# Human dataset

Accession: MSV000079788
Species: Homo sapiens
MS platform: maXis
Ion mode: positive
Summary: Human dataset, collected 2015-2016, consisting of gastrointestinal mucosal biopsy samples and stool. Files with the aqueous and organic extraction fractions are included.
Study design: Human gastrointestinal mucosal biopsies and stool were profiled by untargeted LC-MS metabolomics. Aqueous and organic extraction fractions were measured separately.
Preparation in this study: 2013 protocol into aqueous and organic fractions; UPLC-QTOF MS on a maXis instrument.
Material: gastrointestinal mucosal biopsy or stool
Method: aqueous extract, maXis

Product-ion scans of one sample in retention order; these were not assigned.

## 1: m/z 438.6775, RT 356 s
383.1345:327, 382.1375:352, 373.1254:593, 372.1259:320, 358.1185:241, 346.7390:279, 339.2227:238, 310.1634:225, 300.2219:228, 300.1014:374, 300.0675:317, 289.0845:422, 265.1475:225, 230.0880:396, 229.0718:434, 213.0677:250, 204.0691:225, 195.0532:231, 184.0690:231, 126.0394:254, 120.0799:999, 98.9884:241

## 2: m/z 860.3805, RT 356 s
860.3792:999, 747.3040:154, 731.9293:77, 726.1812:83, 689.3367:82, 645.3265:88, 487.5871:89, 413.1853:89, 407.1284:77, 309.1408:86, 261.1075:106, 244.0448:74, 242.1140:83, 231.0607:84, 217.1320:91, 194.1160:79, 159.0881:101, 136.0777:158, 129.1028:226, 120.0818:83, 110.0736:113, 101.0739:129

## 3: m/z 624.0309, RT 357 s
624.0302:29, 622.0297:999, 558.0151:49, 540.0044:113, 477.9867:63, 475.9934:30, 455.9869:23, 415.9710:26, 393.9709:30

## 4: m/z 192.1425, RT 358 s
192.1400:144, 169.9508:42, 151.0932:43, 150.0958:98, 149.0842:65, 148.9459:56, 146.9608:48, 142.0742:52, 135.0459:50, 132.0673:57, 130.0662:44, 120.9071:50, 120.0540:63, 119.0737:123, 119.0515:999, 117.0563:45, 107.0486:86, 92.0596:93, 91.0564:279, 91.0213:45, 90.9038:42, 85.8715:73

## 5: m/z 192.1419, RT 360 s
192.1388:249, 163.0845:88, 154.9462:104, 151.0419:98, 150.0966:172, 147.9650:88, 146.0874:98, 135.0505:91, 132.9291:93, 130.0730:84, 122.0879:147, 120.0560:174, 119.0887:107, 119.0498:999, 119.0150:118, 118.0705:125, 113.9904:102, 107.0517:112, 98.9905:98, 96.0890:84, 91.0578:286, 55.9153:93

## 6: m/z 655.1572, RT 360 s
470.7892:119, 427.0849:119, 289.0174:120, 283.1787:157, 261.1259:165, 237.1437:126, 221.1415:332, 210.1235:156, 189.0550:131, 177.1171:312, 164.1091:116, 155.1039:322, 146.0952:189, 144.0776:297, 139.0366:128, 134.0913:157, 133.0892:999, 124.0827:665, 120.0826:172, 117.0914:200, 111.0749:177, 102.0692:668

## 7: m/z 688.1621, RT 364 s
654.3544:131, 445.2043:104, 406.2223:125, 393.2251:206, 365.2201:129, 338.1813:151, 280.1387:891, 262.1306:247, 178.1148:133, 177.1103:630, 175.1196:158, 169.0955:164, 155.0991:386, 146.0919:324, 141.1020:195, 133.0845:999, 129.1037:361, 124.0799:359, 120.0797:355, 110.0711:383, 103.0680:104, 102.0672:390

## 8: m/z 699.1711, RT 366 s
635.0914:136, 622.0190:128, 607.3344:143, 416.1416:176, 411.2721:139, 357.1863:128, 233.1890:143, 221.1366:137, 201.1202:154, 187.0691:171, 183.1505:176, 177.1124:411, 169.1292:165, 159.0881:158, 155.0951:204, 146.0916:772, 133.0840:999, 131.0686:183, 129.1011:163, 124.0777:347, 120.0796:248, 102.0658:374

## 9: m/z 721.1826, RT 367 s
284.1285:74, 265.1649:89, 221.1363:227, 201.1122:90, 177.1118:467, 175.0967:144, 168.1043:146, 166.0868:78, 159.0937:125, 155.0983:145, 146.0939:311, 136.0766:102, 135.1030:92, 134.0907:166, 133.0856:999, 129.1022:245, 124.0798:275, 120.0787:178, 113.0597:111, 110.0726:76, 104.0612:67, 102.0660:592

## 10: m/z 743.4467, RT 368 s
221.1374:309, 215.1362:99, 213.0884:90, 212.1306:84, 207.7829:78, 177.1124:575, 168.1063:119, 166.0867:83, 159.0948:90, 155.0986:209, 146.0935:379, 144.0772:95, 139.0530:83, 137.0644:77, 136.0780:109, 134.0885:168, 133.0853:999, 129.0997:106, 124.0801:630, 120.0781:97, 113.0565:98, 102.0662:573

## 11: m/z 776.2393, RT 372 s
226.1650:114, 221.1413:156, 188.1081:137, 177.1169:441, 171.1175:129, 168.1119:148, 166.0949:158, 155.1043:312, 146.0974:221, 144.0801:245, 141.1079:108, 141.0684:112, 136.0779:108, 133.0889:999, 131.0713:141, 129.1052:115, 124.0835:507, 120.0839:243, 117.0984:121, 115.0848:125, 111.0743:123, 102.0710:506

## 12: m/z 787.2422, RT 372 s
620.3589:94, 243.1382:95, 240.1417:107, 226.1253:130, 221.1431:195, 217.1432:138, 212.1058:107, 201.1182:122, 188.1059:94, 177.1168:595, 168.1095:146, 166.0881:109, 155.1025:238, 146.0972:228, 136.0781:230, 133.0892:999, 131.0747:151, 130.0685:141, 129.1043:202, 124.0838:271, 120.0827:273, 102.0695:562

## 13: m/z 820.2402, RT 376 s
684.3384:285, 600.3039:253, 232.1246:255, 219.1422:246, 201.0826:335, 199.1181:241, 185.1293:303, 177.1130:684, 168.1048:344, 159.0918:430, 155.0981:276, 147.0704:246, 146.0931:485, 136.0750:324, 133.0847:999, 132.0784:282, 131.0645:292, 129.1007:331, 124.0801:475, 120.0784:480, 110.0682:280, 102.0673:285

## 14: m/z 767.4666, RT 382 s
765.2590:143, 551.3010:142, 303.1434:160, 254.1431:235, 236.1317:147, 232.1293:202, 222.1240:175, 221.1401:566, 210.1159:290, 190.1200:214, 188.1023:562, 177.1120:605, 166.0898:323, 155.0992:200, 146.0938:355, 144.0770:999, 138.0307:192, 134.0894:205, 133.0855:999, 124.0803:313, 120.0814:418, 102.0675:191

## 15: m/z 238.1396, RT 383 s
238.1375:135, 180.1247:37, 179.1239:184, 178.1200:999, 166.0829:35, 163.0952:41, 162.0889:63, 150.1252:72, 149.0757:44, 148.0726:242, 137.1142:32, 137.0932:68, 136.1105:279, 121.0850:72, 119.0845:59, 110.0640:34, 109.0632:110, 108.0762:62, 107.0460:48, 106.0623:31, 94.0627:59, 91.0502:39

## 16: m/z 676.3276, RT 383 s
560.2294:100, 542.2196:184, 532.2786:206, 477.2272:99, 413.1783:149, 364.1462:295, 344.1576:516, 316.1607:142, 300.1324:99, 276.1293:188, 246.0954:102, 245.0917:999, 242.1823:131, 217.0798:302, 205.0934:412, 203.1169:238, 188.0677:812, 159.0886:203, 146.0571:159, 129.0996:358, 120.0783:149, 104.0505:514

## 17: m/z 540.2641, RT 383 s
308.0855:135, 245.0557:21, 235.1913:38, 234.1894:179, 233.1863:999, 233.0554:63, 179.0455:188, 177.1088:58, 162.0192:107, 146.0906:26, 133.0836:87, 130.0479:21, 124.0779:47, 102.0656:94

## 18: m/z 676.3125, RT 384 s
542.2044:155, 532.2637:188, 431.1783:92, 413.1677:181, 365.1394:93, 364.1345:306, 344.1487:407, 316.1535:120, 300.1251:105, 276.1218:134, 246.0873:103, 245.0849:999, 242.1756:149, 217.0734:323, 205.0883:409, 203.1121:170, 188.0630:825, 159.0849:161, 146.0536:95, 129.0962:370, 120.0750:183, 104.0481:618

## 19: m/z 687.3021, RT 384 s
687.3023:651, 585.2616:150, 542.2066:121, 426.1511:146, 413.1663:260, 364.1342:181, 344.1497:288, 316.1559:133, 298.1086:123, 277.1186:114, 276.1235:216, 246.0878:188, 245.0856:999, 205.0883:555, 203.1125:306, 200.0929:123, 188.0629:627, 159.0864:278, 133.0785:141, 129.0966:314, 120.0763:118, 104.0478:995

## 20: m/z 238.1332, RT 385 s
238.1305:68, 180.1200:60, 179.1190:149, 178.1137:999, 162.0827:87, 154.0199:48, 150.0826:110, 149.0688:76, 148.0940:46, 148.0694:299, 138.9856:50, 137.1091:79, 136.1060:196, 135.0970:72, 125.0564:47, 122.0934:76, 120.0734:79, 119.0806:138, 109.0580:60, 108.0750:63, 107.0651:46, 105.0651:49

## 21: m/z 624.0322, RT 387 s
624.0321:23, 622.0289:999, 558.0150:52, 540.0062:148, 477.9885:61, 475.9920:41, 455.9852:42, 415.9718:22, 413.9747:27, 393.9705:43, 351.9594:20, 331.9525:30

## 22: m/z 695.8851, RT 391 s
689.3624:302, 369.2146:269, 346.1912:274, 316.1748:266, 244.1305:277, 231.0935:266, 217.1361:999, 213.0851:258, 211.1387:247, 187.1025:261, 183.1481:329, 177.1081:291, 172.1136:272, 171.1135:269, 159.0918:582, 136.0734:428, 133.0840:316, 132.0818:313, 130.1031:255, 129.1021:401, 110.0696:653, 104.0510:519

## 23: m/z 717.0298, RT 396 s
700.8446:226, 638.2713:215, 501.2380:198, 384.2263:202, 356.2556:224, 314.1734:207, 312.1458:230, 286.1391:196, 258.1074:353, 243.1317:215, 240.1326:196, 230.1475:260, 227.1030:192, 215.1353:254, 188.1446:271, 185.1677:233, 162.1250:224, 136.0746:284, 130.0692:295, 129.1021:999, 120.0800:568, 110.0685:519

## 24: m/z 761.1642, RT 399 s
711.3829:230, 465.2468:185, 374.1359:255, 243.1363:188, 234.1208:295, 231.1004:268, 230.1138:188, 229.1145:276, 227.1008:289, 217.1380:495, 215.1416:317, 197.1256:276, 172.1112:237, 157.0925:181, 144.0767:188, 136.0746:351, 130.1030:185, 129.1019:999, 127.0837:189, 120.0817:455, 110.0696:348, 104.0508:185

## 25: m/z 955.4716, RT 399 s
687.9309:225, 545.3005:235, 483.3210:217, 356.1530:219, 339.2036:301, 327.1654:217, 277.1277:369, 259.1089:249, 242.1472:265, 241.0789:295, 226.1169:213, 225.1289:241, 216.0974:265, 215.1345:333, 201.1221:307, 187.1413:281, 186.0510:213, 159.0914:361, 136.0724:409, 130.0662:229, 129.1014:889, 120.0802:999

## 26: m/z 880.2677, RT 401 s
824.5135:157, 824.0076:221, 823.5071:225, 772.9860:159, 716.9443:165, 716.4418:234, 469.2295:146, 356.1420:148, 259.1051:200, 249.1235:145, 216.0978:404, 215.1402:205, 213.1605:139, 199.0696:139, 187.0719:174, 186.1234:143, 172.0709:155, 157.0960:142, 136.0738:218, 129.1013:791, 120.0798:999, 102.0542:206

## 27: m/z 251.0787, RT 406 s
220.9522:62, 204.9620:57, 202.9997:122, 195.0149:125, 193.9929:69, 186.0084:75, 181.0164:80, 179.9996:77, 178.9785:174, 177.0037:79, 176.9647:51, 166.9815:118, 165.9756:66, 150.9929:64, 150.0285:131, 149.0258:999, 144.9982:101, 139.0166:104, 133.9734:69, 130.0122:127, 121.0278:73, 102.9944:77

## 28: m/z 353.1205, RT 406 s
269.0390:100, 256.9341:55, 225.0505:61, 223.0475:233, 209.0315:124, 207.0376:56, 204.0217:530, 200.0278:60, 195.0154:999, 189.0237:51, 186.0100:405, 181.0205:53, 177.0599:56, 177.0048:231, 167.9995:202, 149.0259:365, 139.0166:131, 132.1024:62, 130.0123:139, 121.0061:84, 111.9996:52, 102.9954:59

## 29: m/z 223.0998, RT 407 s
150.0287:126, 149.0258:999, 121.0305:130

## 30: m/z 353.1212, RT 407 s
315.0085:160, 269.0325:158, 256.9354:175, 243.0646:146, 223.0470:296, 208.0390:132, 204.0204:380, 197.1054:142, 195.0183:376, 186.0106:646, 177.0084:152, 163.0079:136, 150.0289:165, 149.0257:999, 141.0121:138, 133.1071:132, 132.1044:136, 131.1084:144, 130.1589:138, 130.0118:158, 129.0546:138, 96.0537:150

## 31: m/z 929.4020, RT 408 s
813.0983:188, 812.7584:229, 812.4419:211, 593.2968:204, 500.2361:370, 298.1786:194, 285.1333:214, 240.1383:228, 235.1065:230, 226.1554:191, 223.1076:208, 217.1328:233, 186.1230:185, 185.0925:220, 183.1481:322, 159.0911:794, 155.0839:209, 136.0751:494, 130.0628:468, 129.1009:999, 120.0798:279, 110.0703:586

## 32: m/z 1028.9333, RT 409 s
839.3856:260, 813.0865:262, 812.4167:307, 397.2484:269, 341.1439:289, 300.1167:289, 251.1507:258, 237.1246:350, 216.1355:332, 214.1138:298, 209.1345:278, 187.1425:396, 171.0759:255, 169.0950:296, 167.0802:278, 166.0592:287, 159.0921:556, 143.1154:258, 130.0620:282, 129.1013:999, 120.0793:920, 110.0715:554

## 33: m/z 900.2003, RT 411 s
813.4285:240, 812.7594:216, 324.1334:156, 312.1480:164, 270.1809:205, 270.1425:179, 226.0826:153, 217.1324:152, 213.0867:249, 201.1182:217, 189.0870:158, 185.0896:233, 183.1492:302, 171.1117:154, 159.0908:480, 155.0803:221, 147.0783:161, 136.0735:461, 130.0659:281, 129.1014:999, 120.0795:626, 110.0698:376

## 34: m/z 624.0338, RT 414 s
624.0327:29, 622.0286:999, 558.0159:45, 540.0046:116, 477.9875:58, 475.9911:26, 455.9869:32, 415.9722:21, 393.9696:35

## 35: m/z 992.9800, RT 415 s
667.3510:291, 504.2226:330, 487.2035:328, 391.1423:506, 344.1573:579, 286.1347:370, 262.1047:427, 245.0897:814, 237.1362:412, 228.0482:387, 213.0811:299, 211.1498:311, 185.0896:400, 183.1470:358, 160.0949:308, 159.0916:999, 136.0730:661, 130.1063:306, 129.1013:903, 120.0789:935, 110.0678:612, 104.0500:313

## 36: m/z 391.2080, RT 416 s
391.2067:999, 389.2289:63, 375.2223:65, 373.9680:79, 351.2243:71, 348.9928:64, 344.9016:62, 343.1908:93, 327.1664:62, 319.0902:70, 306.0600:90, 298.0043:61, 297.0607:64, 295.6755:77, 290.1204:63, 288.8454:61, 250.0241:65, 240.9739:63, 225.0346:75, 203.8901:61, 149.0243:182, 108.0859:74

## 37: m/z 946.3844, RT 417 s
882.9871:246, 484.2741:260, 426.2501:246, 367.2292:249, 350.2169:288, 330.1310:235, 285.1281:228, 281.1543:251, 228.1363:311, 226.1512:237, 197.1302:345, 191.1188:265, 187.0613:235, 166.0602:357, 159.0899:258, 156.0756:269, 129.1027:684, 129.0632:373, 120.0789:999, 114.0685:249, 110.0710:660, 104.0526:364

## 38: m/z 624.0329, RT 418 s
624.0320:26, 622.0287:999, 558.0158:40, 540.0052:124, 477.9893:43, 475.9914:29, 455.9869:23, 413.9769:24, 393.9709:28

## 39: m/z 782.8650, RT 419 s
716.4377:294, 289.1587:237, 266.1827:253, 242.1461:328, 235.1023:316, 234.1299:237, 215.1368:248, 214.1250:237, 213.0887:269, 205.1034:656, 201.1222:278, 187.1040:325, 181.0975:298, 173.1257:357, 159.0898:257, 157.1363:234, 136.0753:432, 129.1019:999, 126.0594:328, 120.0801:526, 110.0687:371, 104.0530:407

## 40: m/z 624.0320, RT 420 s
624.0306:28, 622.0293:999, 558.0159:41, 540.0054:135, 477.9879:55, 475.9921:33, 455.9845:27, 415.9719:24, 413.9752:21, 393.9695:45

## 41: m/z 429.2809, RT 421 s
429.2827:999, 415.3757:61, 387.2336:277, 359.2380:59, 331.2402:60, 324.1417:60, 308.9149:64, 269.2153:63, 252.9243:68, 252.2167:60, 243.1791:69, 237.0284:74, 193.1589:59, 192.9601:61, 173.1336:59, 170.0274:63, 159.1075:61, 153.0927:59, 133.0821:73, 133.0598:116, 123.0712:65, 119.0823:82

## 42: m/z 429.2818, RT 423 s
429.2818:999, 364.1941:55, 363.1176:73, 354.9672:68, 315.0237:65, 276.8714:55, 261.0721:56, 246.9380:58, 226.1783:58, 209.1318:72, 207.0586:84, 205.1324:56, 189.9320:54, 162.9201:62, 149.0584:86, 135.0811:57, 134.0676:60, 133.0654:101, 120.0904:58, 119.0843:100, 107.0834:61, 105.0715:59

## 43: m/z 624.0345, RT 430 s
624.0323:23, 622.0284:999, 558.0165:43, 541.0072:21, 540.0055:151, 477.9881:55, 475.9937:34, 455.9891:33, 415.9695:24, 413.9771:20, 393.9692:35

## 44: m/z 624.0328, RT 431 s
624.0327:31, 622.0284:999, 558.0153:54, 540.0046:129, 477.9888:47, 475.9942:26, 455.9859:26, 415.9715:21, 413.9753:20, 393.9705:32, 351.9571:25

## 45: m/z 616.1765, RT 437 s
616.1765:999, 614.1796:61, 559.1685:30, 558.1658:155, 557.1625:400, 556.1677:11, 555.1656:22, 543.1497:17, 499.1524:14, 498.1494:29

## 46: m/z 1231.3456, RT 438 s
1231.3483:619, 737.6785:111, 621.2620:88, 617.1811:114, 616.1700:559, 615.1700:999, 597.1534:209, 573.1729:179, 571.1794:307, 561.1666:88, 475.2751:86, 471.7456:89, 414.2381:100, 284.1282:193, 226.0826:111, 158.9671:137, 141.1014:90, 138.0526:134, 129.1031:106, 120.0787:136, 110.0707:126, 65.0549:88

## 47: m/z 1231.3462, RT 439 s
1231.3439:271, 1229.3621:64, 1221.2866:60, 1132.7980:53, 886.4799:64, 647.4337:59, 618.1813:140, 617.1731:173, 616.1724:429, 615.3209:62, 615.1674:999, 613.3403:55, 597.1473:90, 573.9854:56, 572.1871:62, 571.1780:208, 499.1540:53, 498.1509:118, 480.3499:52, 284.1172:131, 219.1106:77, 138.0532:90

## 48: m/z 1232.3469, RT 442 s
1232.3556:248, 729.3984:95, 719.8954:91, 697.3707:108, 677.8976:90, 671.3788:91, 617.1777:236, 616.1680:552, 615.1688:999, 572.1743:100, 571.1776:260, 498.1451:90, 275.1014:95, 229.1163:97, 197.1324:147, 189.1190:130, 165.1017:88, 159.1083:93, 144.0717:126, 129.1021:92, 121.0836:117, 120.0799:215

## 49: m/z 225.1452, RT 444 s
215.0924:81, 203.0736:70, 196.1819:72, 184.0367:76, 174.0818:73, 169.0724:81, 168.9923:115, 167.0362:100, 151.0240:79, 150.0850:70, 150.0283:118, 149.0222:999, 140.9952:94, 137.9616:75, 136.9275:76, 124.9794:88, 123.0313:73, 121.0311:99, 116.9699:94, 114.9492:183, 113.9615:100, 100.9320:85

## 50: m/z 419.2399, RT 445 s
419.2411:999, 397.1711:82, 375.2279:83, 374.1005:89, 367.0256:95, 360.2521:87, 359.2605:93, 357.2065:111, 341.2017:86, 334.1158:86, 329.0810:79, 319.1046:80, 301.2801:84, 288.0623:86, 248.8250:80, 238.8742:94, 219.2165:94, 183.0483:90, 175.0350:84, 170.9589:87, 151.0361:79, 97.0303:84

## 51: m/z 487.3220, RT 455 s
487.3227:999, 485.7934:45, 484.6681:54, 457.9760:49, 446.2811:42, 445.3412:42, 445.2737:96, 413.9791:50, 387.1534:51, 374.2197:44, 346.2357:43, 313.2039:42, 308.8974:67, 301.9049:43, 295.9902:43, 295.1905:74, 293.9930:57, 247.1316:47, 243.2132:47, 183.0160:43, 172.9532:46, 154.9404:73

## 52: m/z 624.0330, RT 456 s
624.0334:34, 622.0288:999, 558.0151:53, 541.0088:24, 540.0056:129, 477.9890:53, 475.9926:35, 455.9875:36, 413.9752:26, 393.9706:42, 331.9535:20

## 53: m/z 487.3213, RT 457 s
487.3231:999, 445.2730:107, 423.0881:70, 369.2529:75, 360.0937:102, 345.2563:69, 328.0290:83, 306.9720:82, 300.8528:70, 300.1667:84, 290.9167:71, 287.2768:70, 287.1421:70, 285.9039:70, 267.1418:94, 255.0469:85, 251.8695:78, 230.9957:69, 184.0744:90, 174.9982:78, 124.0589:69, 113.9901:82

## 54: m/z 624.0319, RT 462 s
624.0314:29, 622.0290:999, 558.0129:42, 541.0067:22, 540.0048:120, 477.9873:55, 475.9932:28, 413.9748:20, 393.9695:31, 331.9554:22

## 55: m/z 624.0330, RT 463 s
624.0316:22, 622.0290:999, 558.0142:49, 541.0072:24, 540.0054:123, 477.9886:58, 475.9922:29, 455.9877:34, 415.9727:23, 413.9757:25, 393.9688:32, 331.9554:27

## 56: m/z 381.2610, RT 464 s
381.2595:999, 379.2797:100, 363.2651:107, 345.2413:92, 331.2226:96, 330.9478:103, 321.1281:96, 301.0247:93, 244.9304:89, 242.1726:89, 236.0011:89, 230.9865:87, 222.1190:99, 213.1638:99, 191.0759:89, 184.0392:93, 173.0791:199, 171.0616:554, 164.9301:150, 143.0180:89, 141.0234:153, 136.9181:93

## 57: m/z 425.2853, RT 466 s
425.2880:649, 369.2297:186, 341.2405:86, 322.1083:103, 321.2397:107, 309.0754:86, 295.1903:97, 285.2409:237, 280.1952:96, 262.1928:150, 254.9481:91, 254.2852:83, 249.9267:84, 217.1018:177, 216.0929:143, 215.0896:999, 211.2006:135, 191.1501:87, 149.8925:91, 148.1237:96, 135.0798:82, 120.9042:87

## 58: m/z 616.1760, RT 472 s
616.1758:999, 614.1794:86, 559.1763:88, 558.1668:107, 557.2555:84, 557.1631:580, 556.0596:83, 555.1729:101, 482.8974:96, 451.1571:83, 441.2648:92, 437.1906:113, 411.2577:84, 384.4554:86, 369.1894:113, 337.1419:86, 251.1727:99, 233.1607:91, 231.1316:90, 226.1543:97, 179.1269:87, 136.0728:91

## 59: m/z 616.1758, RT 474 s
616.1744:999, 579.5800:86, 559.1608:113, 558.1636:205, 557.1626:312, 496.6616:94, 420.5119:97, 415.7769:82, 408.9709:97, 408.8988:96, 391.1921:81, 376.0328:83, 369.1864:83, 368.1840:92, 335.2161:83, 324.1951:82, 312.8646:83, 259.0781:88, 239.0708:95, 237.8184:92, 213.0869:94, 144.0801:106

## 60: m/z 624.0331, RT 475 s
624.0362:36, 622.0290:999, 558.0136:46, 541.0084:24, 540.0050:148, 477.9893:65, 475.9922:42, 455.9871:27, 415.9716:23, 413.9763:21, 393.9692:27, 331.9527:27

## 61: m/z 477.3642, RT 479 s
477.3643:288, 377.8544:70, 361.8534:63, 339.1595:75, 322.2796:65, 322.2141:69, 307.0450:65, 297.2294:68, 283.9744:65, 281.1877:92, 268.1693:73, 251.1838:264, 250.1770:999, 229.1413:77, 214.1252:60, 195.0028:110, 178.9460:88, 170.9825:62, 163.0098:60, 149.0226:80, 124.9971:67, 98.9863:61

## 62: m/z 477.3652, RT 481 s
477.3640:313, 412.1219:47, 368.3634:34, 365.2227:36, 360.9390:35, 339.2239:33, 338.2816:36, 336.3723:35, 313.2656:35, 300.9145:39, 279.1416:40, 251.1822:96, 250.1767:999, 221.1662:37, 207.0099:39, 194.9991:51, 183.1047:37, 182.0814:36, 171.0787:33, 163.0098:42, 139.1179:40, 129.0000:36

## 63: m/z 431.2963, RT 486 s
431.2956:999, 428.3169:97, 348.1949:78, 314.0612:77, 307.1626:71, 294.9105:74, 287.9779:92, 252.9052:70, 247.1535:90, 238.0944:90, 234.8848:70, 222.9700:79, 213.0796:83, 188.1445:79, 187.1072:70, 168.1019:80, 160.0767:104, 154.9428:90, 154.1249:100, 133.0656:157, 132.9995:77, 106.0722:70
